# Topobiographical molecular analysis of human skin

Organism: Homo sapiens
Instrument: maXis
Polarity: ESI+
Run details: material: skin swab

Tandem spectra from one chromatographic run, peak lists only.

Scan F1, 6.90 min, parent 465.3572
421.3474 : 7%;
403.1733 : 8%;
378.3350 : 8%;
284.1763 : 15%;
283.1726 : 100%;
271.2585 : 9%;
265.1614 : 9%;
239.1480 : 14%;
221.1360 : 15%;
195.1190 : 15%;
183.2062 : 23%;
177.1110 : 45%;
141.1640 : 9%;
133.0837 : 57%

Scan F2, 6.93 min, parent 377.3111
375.3669 : 5%;
361.1406 : 5%;
303.1808 : 5%;
282.0443 : 6%;
241.1349 : 6%;
201.1446 : 5%;
196.1248 : 14%;
195.1208 : 100%;
177.1104 : 12%;
151.0932 : 9%;
149.0596 : 5%;
134.0842 : 7%;
133.0826 : 40%;
89.0523 : 6%

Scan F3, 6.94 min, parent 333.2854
298.2679 : 5%;
230.1518 : 5%;
177.0860 : 7%;
168.9250 : 5%;
152.0992 : 7%;
151.0926 : 52%;
151.0596 : 5%;
150.0608 : 17%;
149.0575 : 100%;
144.0993 : 5%;
133.0856 : 10%;
107.0362 : 6%;
106.0333 : 11%;
105.0327 : 11%

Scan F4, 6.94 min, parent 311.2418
309.1678 : 91%;
309.1288 : 87%;
267.0275 : 87%;
257.1371 : 83%;
251.1281 : 87%;
149.0563 : 100%;
149.0237 : 91%;
137.0914 : 91%;
133.0869 : 96%;
129.0650 : 87%;
127.1141 : 87%;
111.0763 : 91%;
105.0295 : 100%

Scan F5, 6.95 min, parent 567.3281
565.4026 : 11%;
554.4281 : 14%;
553.4276 : 100%;
385.2029 : 14%;
371.2269 : 57%;
327.1961 : 11%;
221.1341 : 17%;
219.1155 : 9%;
177.1094 : 27%;
171.1182 : 9%;
133.0842 : 23%;
124.0817 : 11%;
124.0131 : 10%;
101.0604 : 10%

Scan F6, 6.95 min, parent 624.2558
621.4388 : 26%;
620.4481 : 11%;
427.1748 : 14%;
419.7195 : 9%;
369.1320 : 23%;
337.1004 : 35%;
255.2296 : 12%;
233.0716 : 11%;
221.1152 : 24%;
164.0752 : 11%;
163.0738 : 100%;
149.0553 : 11%;
145.1179 : 9%;
105.0312 : 33%

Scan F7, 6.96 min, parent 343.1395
341.2860 : 5%;
327.0736 : 6%;
321.0609 : 4%;
264.1019 : 4%;
217.0779 : 5%;
185.1607 : 4%;
164.0747 : 22%;
163.0734 : 100%;
162.8108 : 5%;
161.0954 : 4%;
106.0348 : 4%;
105.0319 : 50%

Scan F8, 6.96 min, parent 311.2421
309.2238 : 51%;
309.1328 : 100%;
293.2440 : 81%;
293.2053 : 62%;
278.0949 : 70%;
267.0503 : 51%;
249.2099 : 57%;
211.1606 : 51%;
185.1283 : 68%;
129.1260 : 54%;
105.0296 : 57%

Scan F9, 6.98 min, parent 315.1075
313.2258 : 6%;
313.1587 : 10%;
235.1981 : 4%;
215.1810 : 10%;
211.2012 : 5%;
211.0712 : 5%;
199.1449 : 5%;
177.0882 : 27%;
150.0605 : 13%;
149.0572 : 100%;
139.1100 : 5%;
125.0559 : 4%;
112.9913 : 5%;
105.0314 : 27%

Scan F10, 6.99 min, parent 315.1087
313.3596 : 7%;
313.1591 : 12%;
312.3660 : 7%;
303.1805 : 8%;
299.1546 : 7%;
279.2301 : 7%;
275.0433 : 7%;
177.0882 : 23%;
169.0544 : 7%;
160.9870 : 7%;
150.0624 : 11%;
149.0574 : 100%;
131.0808 : 7%;
105.0313 : 37%

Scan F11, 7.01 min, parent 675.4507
366.1355 : 11%;
365.1329 : 100%;
338.1029 : 7%;
337.1018 : 50%;
163.0722 : 5%

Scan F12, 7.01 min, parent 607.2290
518.5522 : 10%;
445.3719 : 12%;
427.1706 : 12%;
419.3247 : 12%;
261.1058 : 11%;
222.1544 : 10%;
221.1166 : 20%;
199.1197 : 10%;
164.0777 : 26%;
163.0730 : 100%;
146.0889 : 10%;
109.1031 : 12%;
105.0315 : 72%;
102.0642 : 9%

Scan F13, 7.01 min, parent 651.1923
645.4546 : 4%;
644.9476 : 5%;
546.8316 : 6%;
365.1277 : 7%;
339.1071 : 6%;
338.1042 : 20%;
337.1027 : 100%;
146.0919 : 5%;
133.0857 : 7%

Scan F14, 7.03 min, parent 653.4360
365.1306 : 16%;
339.1099 : 8%;
338.1063 : 22%;
337.1034 : 100%;
177.1146 : 7%;
133.0857 : 4%;
102.0655 : 4%

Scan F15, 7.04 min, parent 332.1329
318.1784 : 6%;
287.0414 : 5%;
281.2536 : 5%;
274.0648 : 8%;
213.1618 : 5%;
209.0944 : 5%;
152.1000 : 5%;
151.0950 : 14%;
150.0609 : 25%;
149.0578 : 100%;
127.1424 : 6%;
106.0356 : 10%;
105.0313 : 34%;
89.0599 : 8%

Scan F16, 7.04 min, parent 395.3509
379.3260 : 7%;
378.3258 : 20%;
377.3257 : 100%;
255.2079 : 7%;
196.1255 : 20%;
195.1208 : 68%;
177.1104 : 14%;
177.0883 : 13%;
159.1154 : 17%;
147.1144 : 8%;
145.0998 : 10%;
133.0835 : 42%;
131.0834 : 9%;
105.0687 : 9%

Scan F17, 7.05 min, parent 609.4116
607.4156 : 33%;
601.4323 : 54%;
600.9193 : 79%;
531.3887 : 26%;
411.3575 : 29%;
369.1390 : 29%;
365.1309 : 42%;
325.1977 : 34%;
311.2528 : 37%;
221.1202 : 37%;
164.0809 : 26%;
163.0733 : 100%;
133.0833 : 59%;
105.0324 : 30%

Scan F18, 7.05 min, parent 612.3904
610.4387 : 50%;
610.3672 : 13%;
609.9372 : 100%;
609.4336 : 88%;
609.3270 : 11%;
603.9057 : 16%;
601.4247 : 21%;
600.9266 : 13%;
579.6951 : 10%;
429.3625 : 12%;
395.3617 : 11%;
338.1083 : 11%;
337.1020 : 13%;
177.1090 : 16%

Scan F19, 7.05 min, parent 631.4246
629.2351 : 100%;
628.4484 : 6%;
508.1988 : 6%;
507.1963 : 15%;
410.1259 : 8%;
409.1261 : 31%;
385.1678 : 5%;
365.1438 : 5%;
337.1038 : 14%;
262.1121 : 5%;
261.1066 : 26%;
189.0171 : 5%;
137.1030 : 4%

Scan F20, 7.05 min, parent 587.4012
581.8834 : 26%;
581.3950 : 33%;
579.9120 : 27%;
579.4086 : 48%;
578.9046 : 100%;
557.3824 : 18%;
368.8359 : 20%;
295.7086 : 18%;
232.1286 : 20%;
178.1167 : 18%;
177.1081 : 24%;
133.0840 : 39%;
124.0801 : 20%;
123.1137 : 18%

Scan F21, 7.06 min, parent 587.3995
581.8957 : 36%;
581.3829 : 62%;
579.9174 : 27%;
579.4084 : 67%;
578.9110 : 100%;
333.3055 : 34%;
331.1768 : 30%;
311.2531 : 27%;
289.1562 : 32%;
265.1498 : 27%;
243.1480 : 59%;
177.1095 : 49%;
155.0929 : 27%;
133.0828 : 50%

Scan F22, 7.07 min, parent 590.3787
588.4241 : 62%;
588.0131 : 13%;
587.9236 : 100%;
587.4230 : 79%;
582.3852 : 20%;
581.8883 : 12%;
579.9126 : 27%;
579.4165 : 17%;
578.9080 : 25%;
543.4270 : 15%;
333.1847 : 18%;
177.1104 : 16%;
144.0731 : 19%;
133.0830 : 25%

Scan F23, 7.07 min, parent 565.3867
561.0967 : 21%;
559.3760 : 62%;
557.8984 : 28%;
557.4009 : 45%;
556.8941 : 100%;
548.8771 : 22%;
377.2077 : 27%;
365.1225 : 26%;
328.2649 : 26%;
309.1889 : 21%;
267.1510 : 30%;
177.1103 : 41%;
133.0838 : 51%;
124.0780 : 21%

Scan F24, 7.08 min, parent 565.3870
563.3578 : 17%;
560.3655 : 10%;
559.8779 : 22%;
559.3751 : 19%;
558.3851 : 11%;
557.9088 : 29%;
557.3988 : 54%;
556.8947 : 100%;
496.3308 : 11%;
365.1317 : 9%;
333.1883 : 10%;
233.1724 : 10%;
133.0858 : 24%;
127.1456 : 11%

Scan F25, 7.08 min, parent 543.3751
540.4531 : 15%;
537.8613 : 24%;
537.3572 : 39%;
536.3846 : 19%;
535.8929 : 19%;
535.3845 : 100%;
534.8826 : 100%;
519.0068 : 19%;
507.4882 : 15%;
500.9958 : 26%;
419.2107 : 17%;
269.1338 : 16%;
177.1108 : 24%;
133.0815 : 23%

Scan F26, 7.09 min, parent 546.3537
544.3977 : 35%;
543.8959 : 80%;
543.3967 : 100%;
537.8580 : 24%;
537.3604 : 28%;
536.3843 : 11%;
535.8860 : 12%;
535.3848 : 33%;
534.8812 : 34%;
377.2103 : 7%;
337.1044 : 12%;
221.1361 : 10%;
177.1100 : 9%;
133.0853 : 10%

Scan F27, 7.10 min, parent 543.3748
541.3943 : 16%;
538.3563 : 16%;
537.8676 : 20%;
537.3619 : 34%;
536.3859 : 23%;
535.8845 : 36%;
535.3843 : 90%;
534.8827 : 100%;
524.4272 : 13%;
509.9968 : 15%;
436.7704 : 15%;
331.1675 : 15%;
177.1106 : 37%;
133.0836 : 21%

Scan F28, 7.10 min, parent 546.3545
544.3984 : 46%;
543.8965 : 100%;
543.3962 : 66%;
538.3585 : 23%;
537.8564 : 36%;
537.3589 : 67%;
535.8857 : 46%;
535.3848 : 49%;
534.8830 : 59%;
439.2400 : 16%;
337.1035 : 26%;
199.0916 : 16%;
177.1103 : 17%;
133.0838 : 36%

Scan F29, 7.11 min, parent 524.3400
522.3816 : 48%;
522.2128 : 23%;
521.8841 : 100%;
521.3796 : 92%;
521.2119 : 25%;
515.8484 : 29%;
515.3467 : 41%;
514.3749 : 14%;
513.8788 : 19%;
513.3690 : 36%;
512.8693 : 52%;
333.1803 : 16%;
309.1855 : 15%;
133.0825 : 28%

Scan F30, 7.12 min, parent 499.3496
494.3383 : 17%;
493.8392 : 33%;
493.3322 : 46%;
492.3617 : 9%;
491.8580 : 29%;
491.3588 : 48%;
490.8558 : 100%;
393.2524 : 9%;
392.7453 : 11%;
384.2280 : 8%;
188.1023 : 7%;
177.0893 : 18%;
133.0838 : 11%;
105.0309 : 9%

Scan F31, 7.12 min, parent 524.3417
522.3887 : 13%;
522.2186 : 20%;
521.8848 : 100%;
521.3819 : 85%;
521.2114 : 43%;
516.3525 : 15%;
515.8466 : 40%;
515.3448 : 27%;
514.3723 : 16%;
513.8712 : 28%;
513.3685 : 36%;
512.8710 : 84%;
177.1099 : 18%;
133.0844 : 13%

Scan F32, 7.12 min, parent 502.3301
500.3725 : 28%;
499.8710 : 100%;
499.3700 : 82%;
493.8327 : 61%;
493.3351 : 61%;
492.3585 : 13%;
491.8605 : 22%;
491.3562 : 66%;
490.8560 : 96%;
395.2244 : 35%;
221.1353 : 15%;
177.1060 : 16%;
177.0858 : 23%;
133.0827 : 30%

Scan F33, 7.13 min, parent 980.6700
915.8788 : 57%;
764.7954 : 69%;
365.1339 : 93%;
305.1400 : 60%;
267.1446 : 57%;
266.1836 : 57%;
240.1081 : 57%;
230.1609 : 60%;
221.1391 : 62%;
199.1214 : 100%;
177.1082 : 95%;
150.0546 : 55%;
133.0811 : 93%;
108.0837 : 64%

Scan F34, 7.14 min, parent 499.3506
494.8303 : 6%;
494.3405 : 6%;
493.8328 : 12%;
493.3340 : 44%;
491.8598 : 23%;
491.3570 : 57%;
490.8568 : 100%;
395.2212 : 5%;
327.7572 : 6%;
285.2768 : 7%;
221.1364 : 7%;
177.0886 : 24%;
133.0845 : 20%;
124.0781 : 6%

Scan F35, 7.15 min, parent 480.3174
478.3564 : 20%;
477.8569 : 33%;
477.3541 : 44%;
472.8206 : 11%;
472.3264 : 14%;
471.8226 : 59%;
471.3194 : 61%;
470.3500 : 12%;
469.8455 : 20%;
469.3449 : 51%;
468.8437 : 100%;
243.1457 : 12%;
141.1129 : 13%;
133.0842 : 20%

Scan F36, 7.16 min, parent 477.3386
471.8221 : 43%;
471.3199 : 33%;
469.8484 : 32%;
469.3439 : 86%;
468.8442 : 100%;
462.3749 : 7%;
461.3195 : 9%;
415.8185 : 9%;
370.7307 : 11%;
364.2114 : 7%;
359.1863 : 7%;
340.1973 : 6%;
327.7616 : 6%;
133.0838 : 12%

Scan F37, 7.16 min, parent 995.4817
977.5105 : 25%;
801.4275 : 20%;
777.4049 : 35%;
601.3147 : 31%;
577.2971 : 21%;
473.2709 : 44%;
401.2153 : 23%;
377.1931 : 58%;
273.1673 : 60%;
202.1161 : 18%;
201.1093 : 65%;
177.0892 : 100%;
111.0423 : 25%;
105.0326 : 28%

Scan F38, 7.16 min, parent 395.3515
255.2094 : 87%;
247.2421 : 60%;
241.1914 : 56%;
173.1300 : 59%;
159.1162 : 60%;
157.1013 : 62%;
147.1134 : 70%;
145.0995 : 87%;
133.0974 : 83%;
131.0819 : 100%;
130.0744 : 65%;
119.0820 : 62%;
111.1162 : 78%;
91.0510 : 60%

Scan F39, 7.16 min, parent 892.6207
876.6250 : 46%;
875.6276 : 100%;
795.5300 : 26%;
441.2638 : 35%;
411.9437 : 24%;
329.3140 : 26%;
309.1844 : 34%;
285.2759 : 28%;
277.0946 : 36%;
272.8254 : 32%;
252.1406 : 24%;
177.1082 : 34%;
133.0824 : 66%;
108.0837 : 26%

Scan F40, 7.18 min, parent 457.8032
455.8453 : 35%;
455.3477 : 38%;
450.3079 : 17%;
449.8099 : 48%;
449.3069 : 100%;
448.3254 : 20%;
447.8326 : 31%;
447.3289 : 66%;
446.8286 : 90%;
435.2795 : 17%;
351.6953 : 27%;
351.1997 : 30%;
348.7222 : 22%;
333.1844 : 22%

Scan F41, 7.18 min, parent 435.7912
433.8257 : 29%;
433.3319 : 22%;
428.2896 : 30%;
427.7960 : 96%;
427.2946 : 100%;
425.8139 : 64%;
425.3160 : 77%;
424.8143 : 74%;
329.6889 : 28%;
329.1879 : 88%;
318.1937 : 26%;
232.1249 : 39%;
197.2215 : 22%;
133.0848 : 34%

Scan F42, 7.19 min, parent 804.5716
801.6042 : 20%;
788.5782 : 73%;
787.5747 : 100%;
463.2902 : 18%;
365.1273 : 36%;
349.2520 : 18%;
285.2759 : 36%;
265.1567 : 25%;
221.1347 : 34%;
177.1100 : 42%;
175.0963 : 23%;
137.1068 : 19%;
133.0840 : 60%;
117.0898 : 21%

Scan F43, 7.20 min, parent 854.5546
851.6313 : 81%;
850.6293 : 100%;
837.4162 : 27%;
773.8889 : 27%;
657.3799 : 27%;
515.2877 : 28%;
343.1962 : 26%;
212.1355 : 31%;
199.1230 : 39%;
177.1064 : 62%;
175.1299 : 56%;
168.1070 : 29%;
146.0919 : 28%;
133.0872 : 43%

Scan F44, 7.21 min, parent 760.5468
757.5278 : 15%;
745.5522 : 17%;
744.5555 : 60%;
743.5516 : 100%;
329.3038 : 19%;
233.1736 : 24%;
221.1380 : 20%;
178.1154 : 17%;
177.1129 : 21%;
175.1327 : 16%;
133.0832 : 46%;
131.0694 : 15%;
117.0886 : 30%;
102.0642 : 21%

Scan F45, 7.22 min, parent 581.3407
534.0732 : 66%;
425.2282 : 58%;
399.2236 : 61%;
383.3791 : 58%;
371.2264 : 82%;
333.0080 : 61%;
323.2271 : 61%;
293.2011 : 74%;
282.2815 : 71%;
267.1550 : 100%;
235.1829 : 58%;
221.1421 : 66%;
133.0847 : 66%;
117.0919 : 58%

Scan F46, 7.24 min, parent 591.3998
430.3718 : 10%;
429.3710 : 10%;
413.3633 : 14%;
412.3644 : 45%;
411.3600 : 100%;
177.1602 : 4%;
175.1063 : 5%;
161.0928 : 5%;
95.0860 : 6%;
93.0672 : 4%

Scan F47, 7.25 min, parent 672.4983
657.5013 : 12%;
656.4995 : 24%;
655.4949 : 100%;
459.2785 : 10%;
343.1527 : 12%;
329.3030 : 14%;
309.1884 : 9%;
285.2761 : 12%;
265.1649 : 13%;
221.1360 : 19%;
177.1107 : 22%;
163.0737 : 10%;
133.0835 : 36%;
105.0312 : 13%

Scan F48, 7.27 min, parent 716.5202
701.5258 : 30%;
700.5311 : 41%;
699.5169 : 100%;
365.1351 : 34%;
309.1863 : 29%;
285.2765 : 43%;
265.1651 : 27%;
233.1696 : 51%;
221.1357 : 42%;
177.1092 : 36%;
177.0913 : 85%;
175.1272 : 38%;
133.0850 : 73%;
117.0882 : 46%

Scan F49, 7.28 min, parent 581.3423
579.3126 : 51%;
567.4537 : 96%;
455.2293 : 45%;
412.2102 : 49%;
393.3070 : 42%;
371.2206 : 45%;
366.2367 : 42%;
285.2791 : 55%;
267.1529 : 100%;
221.1362 : 49%;
188.1432 : 47%;
177.1100 : 45%;
133.0837 : 45%;
109.0968 : 45%

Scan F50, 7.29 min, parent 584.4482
582.3676 : 42%;
581.3642 : 65%;
569.4484 : 7%;
568.4517 : 43%;
567.4449 : 100%;
371.2252 : 18%;
329.2989 : 9%;
285.2755 : 7%;
266.1642 : 6%;
265.1593 : 16%;
241.2477 : 7%;
221.1363 : 12%;
177.1082 : 14%;
133.0830 : 16%

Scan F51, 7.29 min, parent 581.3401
577.2280 : 5%;
568.4459 : 16%;
567.4438 : 100%;
372.2310 : 6%;
371.2260 : 17%;
347.3115 : 6%;
329.3016 : 9%;
327.2010 : 7%;
265.1588 : 9%;
241.2463 : 7%;
221.1353 : 6%;
199.1281 : 5%;
177.1100 : 9%;
133.0850 : 9%

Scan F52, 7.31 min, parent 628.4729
612.4764 : 43%;
611.4725 : 100%;
416.2386 : 11%;
415.2452 : 11%;
412.3877 : 10%;
329.3046 : 10%;
309.1913 : 12%;
285.2776 : 31%;
283.2563 : 11%;
265.1596 : 13%;
221.1368 : 14%;
177.1097 : 25%;
133.0854 : 28%;
117.0886 : 15%

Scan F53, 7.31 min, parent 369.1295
367.1387 : 45%;
366.1355 : 47%;
361.0911 : 29%;
275.0804 : 62%;
271.0288 : 28%;
257.0680 : 27%;
239.0577 : 21%;
197.0065 : 18%;
185.0068 : 23%;
178.9998 : 20%;
178.0949 : 34%;
177.0890 : 100%;
166.9984 : 20%;
105.0319 : 91%

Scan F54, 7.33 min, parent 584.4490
582.3673 : 26%;
581.3660 : 33%;
569.4490 : 7%;
568.4482 : 41%;
567.4431 : 100%;
371.2292 : 8%;
330.3033 : 5%;
329.3031 : 13%;
286.2818 : 6%;
285.2766 : 18%;
265.1606 : 6%;
178.1221 : 5%;
177.1105 : 10%;
133.0833 : 14%

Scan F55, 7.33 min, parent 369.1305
367.2607 : 27%;
367.2112 : 25%;
367.1408 : 100%;
366.1362 : 79%;
361.0906 : 62%;
344.0844 : 28%;
257.0715 : 61%;
203.0526 : 29%;
177.0882 : 71%;
143.0203 : 33%;
123.0475 : 25%;
106.0378 : 25%;
105.0320 : 47%;
96.9988 : 26%

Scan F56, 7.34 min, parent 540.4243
525.4241 : 5%;
524.4222 : 31%;
523.4174 : 100%;
330.3056 : 5%;
329.2994 : 8%;
327.1990 : 21%;
285.2756 : 12%;
265.1635 : 4%;
221.1355 : 5%;
177.1105 : 21%;
133.0843 : 17%

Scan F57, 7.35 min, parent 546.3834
543.4458 : 63%;
526.4336 : 58%;
504.0454 : 44%;
454.2032 : 50%;
401.2044 : 63%;
337.0988 : 100%;
317.6645 : 56%;
311.1954 : 42%;
188.1078 : 48%;
175.1337 : 42%;
174.9890 : 44%;
172.9463 : 50%;
134.0889 : 44%;
118.9624 : 42%

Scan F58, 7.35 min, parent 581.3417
570.4271 : 61%;
567.4442 : 50%;
337.0999 : 70%;
319.2220 : 50%;
300.9799 : 52%;
286.1629 : 54%;
277.0417 : 50%;
263.0272 : 50%;
255.1550 : 59%;
212.0052 : 50%;
168.1044 : 61%;
149.0845 : 52%;
117.0890 : 100%;
101.0944 : 50%

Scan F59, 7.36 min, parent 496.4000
481.3987 : 6%;
480.3947 : 33%;
479.3923 : 100%;
329.3009 : 10%;
286.2790 : 5%;
285.2750 : 10%;
284.1752 : 4%;
283.1737 : 28%;
221.1365 : 5%;
177.1101 : 9%;
133.0845 : 11%

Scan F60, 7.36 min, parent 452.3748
437.3725 : 5%;
436.3683 : 17%;
435.3659 : 100%;
285.2764 : 7%;
239.1476 : 34%;
177.1096 : 7%;
133.0839 : 14%

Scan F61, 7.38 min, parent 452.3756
437.3721 : 9%;
436.3673 : 27%;
435.3665 : 100%;
285.2765 : 9%;
240.1506 : 6%;
239.1471 : 35%;
221.1369 : 7%;
177.1104 : 13%;
133.0843 : 32%

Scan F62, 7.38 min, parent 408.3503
393.3431 : 5%;
392.3426 : 32%;
391.3401 : 100%;
251.0446 : 5%;
195.1213 : 32%;
177.1090 : 7%;
133.0845 : 14%

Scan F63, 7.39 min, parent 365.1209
349.3146 : 10%;
348.3152 : 24%;
347.3136 : 66%;
288.9949 : 7%;
285.2802 : 9%;
243.0925 : 9%;
227.1037 : 6%;
197.2198 : 9%;
152.0981 : 10%;
151.0938 : 100%;
149.0165 : 10%;
133.0852 : 21%;
131.0945 : 8%;
111.1141 : 12%

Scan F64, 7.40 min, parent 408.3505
393.3470 : 16%;
392.3423 : 35%;
391.3388 : 100%;
329.3060 : 4%;
285.2735 : 7%;
252.0457 : 6%;
251.0443 : 34%;
195.1209 : 47%;
177.1111 : 6%;
152.0568 : 4%;
151.0945 : 6%;
133.0844 : 22%

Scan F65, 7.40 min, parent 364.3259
348.3146 : 16%;
347.3125 : 100%;
342.1767 : 4%;
285.2762 : 6%;
243.0995 : 9%;
198.2258 : 4%;
197.2277 : 6%;
165.0758 : 4%;
163.0755 : 7%;
152.0972 : 7%;
151.0941 : 82%;
133.0844 : 35%;
111.1162 : 7%;
97.0967 : 6%

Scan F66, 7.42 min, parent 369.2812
367.3299 : 33%;
367.2044 : 74%;
367.1379 : 100%;
366.1414 : 55%;
358.7230 : 24%;
349.2668 : 23%;
325.0203 : 29%;
315.3053 : 24%;
237.0403 : 26%;
225.0440 : 25%;
213.8445 : 30%;
211.1290 : 25%;
131.0750 : 25%;
129.0854 : 23%

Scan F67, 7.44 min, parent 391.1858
252.0486 : 19%;
251.0448 : 100%;
195.1197 : 5%;
175.0143 : 7%;
152.0591 : 13%

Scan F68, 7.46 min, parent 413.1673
411.3147 : 14%;
349.1032 : 13%;
291.0373 : 11%;
273.0270 : 100%;
271.1531 : 9%;
260.0498 : 10%;
211.0480 : 9%;
177.1284 : 9%;
165.1633 : 8%;
161.1332 : 8%;
159.1181 : 11%;
105.0666 : 10%;
105.0320 : 16%;
95.0855 : 8%

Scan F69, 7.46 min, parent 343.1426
164.0757 : 24%;
163.0733 : 100%;
105.0325 : 42%

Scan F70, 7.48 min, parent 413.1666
397.3545 : 13%;
395.3596 : 14%;
362.2447 : 14%;
351.1828 : 12%;
349.1006 : 12%;
347.1081 : 20%;
321.1000 : 13%;
314.0531 : 12%;
274.0276 : 47%;
273.0256 : 100%;
253.0524 : 19%;
201.1123 : 12%;
177.0860 : 29%;
117.0681 : 14%

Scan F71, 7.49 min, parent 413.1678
411.2877 : 18%;
399.2472 : 15%;
377.1873 : 16%;
358.2372 : 18%;
347.1126 : 15%;
274.0549 : 17%;
274.0154 : 16%;
273.1689 : 22%;
273.0265 : 100%;
177.0909 : 24%;
160.1152 : 19%;
155.1035 : 18%;
111.1162 : 18%;
105.0320 : 36%

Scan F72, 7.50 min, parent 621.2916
618.2753 : 100%;
617.7867 : 96%;
507.3267 : 54%;
423.2460 : 54%;
417.1874 : 85%;
251.0462 : 65%;
233.0706 : 83%;
210.1190 : 60%;
199.1252 : 56%;
177.0880 : 69%;
175.1152 : 56%;
146.1111 : 56%;
133.0831 : 77%;
111.0417 : 60%

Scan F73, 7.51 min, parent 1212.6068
801.4353 : 18%;
745.3423 : 21%;
602.3170 : 17%;
577.2938 : 17%;
511.2603 : 17%;
401.2177 : 58%;
377.1945 : 21%;
273.1646 : 29%;
255.1574 : 22%;
203.1148 : 18%;
202.1097 : 30%;
201.1118 : 100%;
177.0895 : 57%;
111.0429 : 35%

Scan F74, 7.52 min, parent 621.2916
365.1359 : 42%;
337.1239 : 37%;
300.2249 : 37%;
295.1516 : 37%;
259.0697 : 38%;
233.0770 : 100%;
225.7843 : 51%;
221.1657 : 40%;
218.9773 : 37%;
177.0887 : 80%;
175.1333 : 37%;
133.0846 : 60%;
108.0858 : 40%;
105.0312 : 49%

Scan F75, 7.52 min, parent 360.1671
164.0767 : 14%;
163.0731 : 100%;
105.0325 : 42%

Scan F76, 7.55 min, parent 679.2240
367.1385 : 8%;
366.1365 : 24%;
365.1335 : 100%;
338.1045 : 9%;
337.1031 : 43%;
124.0789 : 4%

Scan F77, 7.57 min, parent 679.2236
367.1387 : 6%;
366.1369 : 25%;
365.1332 : 100%;
338.1068 : 16%;
337.1018 : 54%

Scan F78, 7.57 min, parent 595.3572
593.3984 : 93%;
411.1691 : 89%;
374.2354 : 89%;
371.2321 : 85%;
370.2308 : 81%;
341.2651 : 81%;
285.2823 : 96%;
283.1472 : 81%;
282.9799 : 85%;
217.0983 : 89%;
198.1277 : 100%;
177.1100 : 85%;
139.0490 : 85%;
97.0987 : 89%

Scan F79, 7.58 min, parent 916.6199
789.9885 : 90%;
677.9747 : 74%;
565.9634 : 36%;
545.9586 : 24%;
454.9360 : 24%;
453.9453 : 20%;
339.9376 : 21%;
321.9286 : 28%;
319.9348 : 18%;
310.2833 : 33%;
309.2770 : 100%;
250.9097 : 30%;
175.9871 : 23%;
175.1310 : 18%

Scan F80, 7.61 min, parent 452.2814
438.3569 : 7%;
430.7766 : 7%;
415.2956 : 7%;
413.1772 : 8%;
365.1277 : 10%;
313.2324 : 7%;
178.0952 : 17%;
177.0887 : 100%;
175.0138 : 9%;
155.0961 : 7%;
141.1174 : 7%;
129.0533 : 18%;
119.0816 : 7%;
105.0312 : 25%

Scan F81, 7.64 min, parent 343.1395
164.0775 : 13%;
163.0733 : 100%;
106.0350 : 9%;
105.0319 : 39%

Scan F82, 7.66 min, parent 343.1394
164.0768 : 13%;
163.0731 : 100%;
105.0312 : 35%

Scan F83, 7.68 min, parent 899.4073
777.6501 : 9%;
705.5638 : 9%;
578.4852 : 11%;
577.4819 : 34%;
378.3155 : 13%;
377.3121 : 55%;
201.1738 : 5%;
178.1490 : 13%;
177.1450 : 100%;
123.0817 : 4%;
111.0775 : 7%;
105.0652 : 19%

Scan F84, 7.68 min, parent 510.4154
494.5667 : 30%;
493.5628 : 100%;
489.1740 : 8%;
397.3695 : 8%;
284.2709 : 9%;
283.2645 : 25%;
281.2192 : 8%;
268.0685 : 8%;
255.0483 : 8%;
221.2042 : 8%;
177.1642 : 17%;
177.1448 : 14%;
133.1273 : 15%;
119.1215 : 7%

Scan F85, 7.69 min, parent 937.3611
704.7255 : 78%;
505.4603 : 78%;
492.8966 : 89%;
422.6645 : 78%;
411.2954 : 75%;
296.2333 : 75%;
277.1956 : 75%;
270.9214 : 78%;
252.7480 : 75%;
221.1988 : 81%;
199.1883 : 86%;
175.1886 : 83%;
159.1861 : 75%;
133.1230 : 100%

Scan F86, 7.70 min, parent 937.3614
797.5619 : 55%;
625.3350 : 67%;
340.3307 : 65%;
295.7954 : 61%;
286.0146 : 53%;
251.2329 : 65%;
251.1573 : 71%;
233.2488 : 96%;
199.1855 : 53%;
197.1393 : 51%;
175.1896 : 55%;
149.1802 : 53%;
136.0890 : 55%;
133.1276 : 100%

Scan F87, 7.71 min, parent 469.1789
467.5562 : 35%;
466.5566 : 76%;
453.4781 : 19%;
451.5236 : 14%;
450.5245 : 40%;
449.5208 : 100%;
427.3384 : 16%;
425.4753 : 12%;
275.1600 : 14%;
217.1906 : 16%;
177.1686 : 13%;
177.1448 : 24%;
137.1767 : 12%;
116.0018 : 11%

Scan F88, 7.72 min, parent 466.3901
450.3809 : 54%;
449.3806 : 100%;
427.1966 : 9%;
405.3549 : 7%;
400.1974 : 8%;
343.3201 : 15%;
240.1467 : 12%;
239.1455 : 54%;
177.1097 : 14%;
177.0887 : 16%;
133.0845 : 26%;
123.0784 : 7%;
107.0733 : 8%;
102.0642 : 8%

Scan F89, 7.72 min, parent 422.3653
406.3584 : 31%;
405.3549 : 100%;
403.3241 : 7%;
377.3250 : 7%;
299.2879 : 9%;
252.0502 : 8%;
251.0438 : 11%;
217.1277 : 7%;
195.1228 : 41%;
188.1159 : 7%;
171.1371 : 9%;
133.0829 : 17%;
113.1266 : 6%;
106.0307 : 7%

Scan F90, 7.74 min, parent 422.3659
406.3580 : 23%;
405.3566 : 100%;
337.1049 : 10%;
333.0188 : 7%;
252.0490 : 8%;
251.0443 : 31%;
195.1209 : 32%;
189.0524 : 7%;
171.1348 : 11%;
152.0607 : 10%;
151.0939 : 7%;
150.0327 : 8%;
133.0850 : 7%;
102.0682 : 8%

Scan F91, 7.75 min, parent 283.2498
281.1327 : 38%;
265.2507 : 67%;
259.1209 : 31%;
248.2456 : 30%;
247.2399 : 100%;
209.1845 : 50%;
195.1743 : 39%;
177.1626 : 30%;
167.1441 : 30%;
163.1464 : 33%;
153.1252 : 48%;
150.1331 : 34%;
135.1173 : 45%;
121.0988 : 61%
